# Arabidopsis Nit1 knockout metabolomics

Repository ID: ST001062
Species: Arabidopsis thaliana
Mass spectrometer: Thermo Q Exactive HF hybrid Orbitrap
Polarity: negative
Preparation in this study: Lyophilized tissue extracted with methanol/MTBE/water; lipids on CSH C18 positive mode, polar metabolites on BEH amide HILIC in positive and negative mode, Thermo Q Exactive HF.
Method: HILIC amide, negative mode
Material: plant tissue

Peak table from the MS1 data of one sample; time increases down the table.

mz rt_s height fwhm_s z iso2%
313.079 53 4.3e5 2 1 13
61.987 53 4.2e6 2 - -
239.060 53 6.1e5 3 - -
92.927 54 3.4e5 9 - -
267.051 54 2.8e5 2 - -
109.998 55 3.3e5 2 - -
227.892 55 7.3e5 2 - -
233.155 55 4.8e5 2 1 -
84.985 55 2.8e5 2 - -
458.103 56 1.5e6 2 1 -
153.868 56 3.3e5 34 - -
147.030 56 3.0e5 2 - -
130.040 57 2.7e6 2 1 -
116.024 57 1.5e6 2 - -
118.040 57 1.2e6 2 - -
144.056 57 9.3e5 2 1 -
142.040 57 5.7e5 2 1 -
140.024 57 5.1e5 2 - -
134.894 57 3.8e5 9 - -
156.056 57 2.8e5 3 - -
164.046 57 2.6e6 2 1 -
239.129 57 1.5e6 2 1 -
239.060 57 7.2e5 2 - -
283.264 57 6.1e5 2 1 -
444.106 57 6.0e5 2 1 86
132.867 57 5.7e5 4 - -
402.164 57 3.3e5 2 1 33
383.190 57 3.1e5 2 - -
121.040 58 2.5e6 2 1 -
353.910 58 2.4e6 2 1 25
107.024 58 1.8e6 2 1 -
231.932 58 1.7e6 3 - -
116.927 58 1.6e6 31 - -
160.841 58 1.0e6 28 - -
112.984 58 9.9e5 21 - -
416.075 58 5.1e5 2 - -
187.941 58 4.9e5 3 - -
355.159 58 4.5e5 2 - -
151.947 58 3.4e5 2 - -
374.132 58 2.9e5 2 - -
393.278 58 4.3e5 2 1 26
339.894 58 3.3e5 2 - -
255.233 58 3.1e5 2 1 -
474.080 58 3.0e5 2 - -
417.062 58 1.1e6 2 - -
183.102 58 3.4e5 2 - -
144.922 59 9.0e5 7 - -
169.040 59 7.4e5 2 - -
132.056 59 5.3e5 2 1 -
339.200 59 5.2e5 3 1 -
108.019 59 4.2e5 1 - -
187.051 59 1.1e6 2 1 -
321.211 59 7.0e5 2 - -
157.051 59 2.9e5 4 - -
152.028 60 2.5e6 2 - -
88.969 60 8.6e5 2 - -
120.056 60 7.1e5 2 1 -
113.017 60 6.5e5 2 - -
118.040 60 5.9e5 2 - -
185.017 60 4.6e5 2 - -
68.013 60 3.3e6 2 - -
134.035 60 1.2e6 3 1 -
307.195 60 9.0e5 2 1 -
267.124 60 8.0e5 2 1 -
116.024 60 7.2e5 3 1 8
325.184 60 6.2e5 5 1 -
239.092 60 5.8e5 2 1 -
351.221 60 4.8e5 2 - -
211.024 60 4.6e5 2 - -
293.179 61 3.7e6 2 1 -
91.002 61 1.7e6 5 - -
138.012 61 1.2e6 2 - -
337.206 61 9.2e5 2 - -
195.102 61 7.0e5 2 - -
106.040 61 6.8e5 2 - -
148.051 61 5.1e5 3 - -
335.954 61 5.0e5 2 - -
197.807 61 1.8e6 5 1 50
195.810 61 1.3e6 5 1 -
116.927 61 8.1e5 4 - -
181.050 61 3.8e5 3 1 -
268.943 61 3.7e5 2 - -
131.001 61 3.0e5 2 - -
210.008 62 3.3e6 2 1 13
109.040 62 2.1e6 3 1 -
138.019 62 1.0e6 2 - -
279.164 62 5.6e5 2 1 -
120.019 62 3.5e5 3 - -
95.024 62 2.4e6 2 1 -
122.035 62 2.3e6 1 1 -
106.040 62 1.5e6 3 1 -
92.024 62 5.9e5 2 1 -
69.008 62 3.6e5 2 - -
272.006 63 2.6e6 2 1 10
309.174 63 1.5e6 2 1 57
241.823 63 8.5e5 1 - -
98.024 63 6.5e5 3 - -
218.817 63 3.7e5 1 - -
395.247 63 3.6e5 2 - -
112.936 63 3.6e5 2 - -
220.814 63 3.6e5 1 - -
111.928 63 3.0e5 2 - -
353.013 63 4.2e5 2 - -
79.956 63 3.2e5 2 - -
119.024 63 3.1e5 2 - -
178.880 64 2.1e6 4 1 42
95.024 64 8.1e5 3 - -
158.900 64 7.8e5 2 - -
68.013 64 6.9e5 3 - -
285.841 64 6.8e5 2 - -
381.232 64 5.8e5 2 - -
201.876 64 3.9e5 3 1 -
227.865 64 3.9e5 2 - -
155.906 64 3.4e5 2 - -
121.028 64 4.0e6 2 1 -
138.940 64 9.4e5 2 - -
200.881 64 6.0e5 3 - -
142.952 64 2.8e5 3 - -
162.982 64 1.6e6 2 - -
118.991 64 1.3e6 2 - -
264.830 65 1.8e6 2 - -
206.854 65 9.8e5 4 - -
266.827 65 7.2e5 2 - -
307.922 65 2.4e6 2 1 21
241.823 65 9.5e5 2 - -
243.820 65 6.9e5 2 - -
353.201 65 6.8e5 2 1 -
208.851 65 3.4e5 4 - -
301.835 65 3.2e5 2 - -
299.035 66 1.7e6 2 1 4
183.848 66 6.0e5 3 - -
218.817 66 4.6e5 2 - -
278.829 66 4.5e5 2 - -
220.814 66 4.3e5 2 - -
185.845 66 3.9e5 3 - -
280.826 66 3.5e5 2 - -
176.874 66 2.9e5 2 - -
61.987 66 4.6e6 3 - -
339.266 66 3.4e6 2 1 4
107.024 66 1.8e6 2 1 9
402.261 66 9.9e5 2 1 -
375.242 66 6.1e5 2 - -
240.942 66 3.2e5 2 - -
257.819 67 9.4e5 3 - -
255.822 67 9.3e5 3 - -
116.927 67 8.7e5 5 - -
387.052 67 6.3e5 2 - -
259.816 67 3.1e5 3 - -
115.920 67 7.9e5 6 - -
101.023 67 7.4e5 2 1 -
98.024 67 3.2e5 5 - -
267.160 68 9.7e5 2 1 -
106.040 68 6.0e5 2 - -
397.227 68 5.2e5 2 - -
120.056 68 4.3e5 2 - -
213.040 68 3.0e5 2 - -
311.169 68 1.1e6 4 1 -
84.008 68 9.0e5 2 - -
271.228 68 4.7e5 2 1 -
146.965 68 4.6e5 5 - -
92.024 68 3.4e5 2 - -
117.018 69 1.3e6 2 - -
72.992 69 7.3e5 2 1 -
146.996 69 5.1e5 2 - -
68.013 69 5.0e5 10 - -
119.946 69 3.7e5 5 - -
100.003 69 3.1e5 1 - -
200.020 70 3.3e6 2 1 1
72.992 70 3.0e6 1 1 -
149.968 70 1.7e6 1 - -
99.008 70 1.6e6 2 - -
162.902 70 1.3e6 2 - -
115.003 70 1.2e6 2 1 -
164.899 70 8.6e5 2 - -
347.026 70 6.5e5 2 - -
89.023 70 6.1e5 2 - -
145.013 70 5.1e5 2 - -
259.003 70 5.0e5 3 1 -
139.998 70 2.8e5 2 - -
197.807 70 1.8e6 7 1 46
195.810 70 1.4e6 7 - -
144.922 70 9.0e5 11 - -
258.044 70 4.1e5 2 1 -
185.081 70 2.8e5 3 - -
540.228 71 3.6e5 2 1 -
132.867 71 3.2e5 6 - -
208.969 71 2.9e6 2 1 9
419.067 71 5.4e5 2 - -
121.028 71 3.7e5 3 - -
129.055 71 3.0e5 2 - -
108.019 72 1.6e6 2 - -
255.822 72 8.8e5 2 - -
257.819 72 8.7e5 2 - -
160.841 72 8.5e5 2 - -
162.838 72 8.3e5 2 - -
187.860 72 5.8e5 2 - -
189.857 72 3.7e5 2 - -
259.816 72 3.2e5 2 - -
239.115 72 3.1e5 2 - -
249.080 72 2.9e5 5 - -
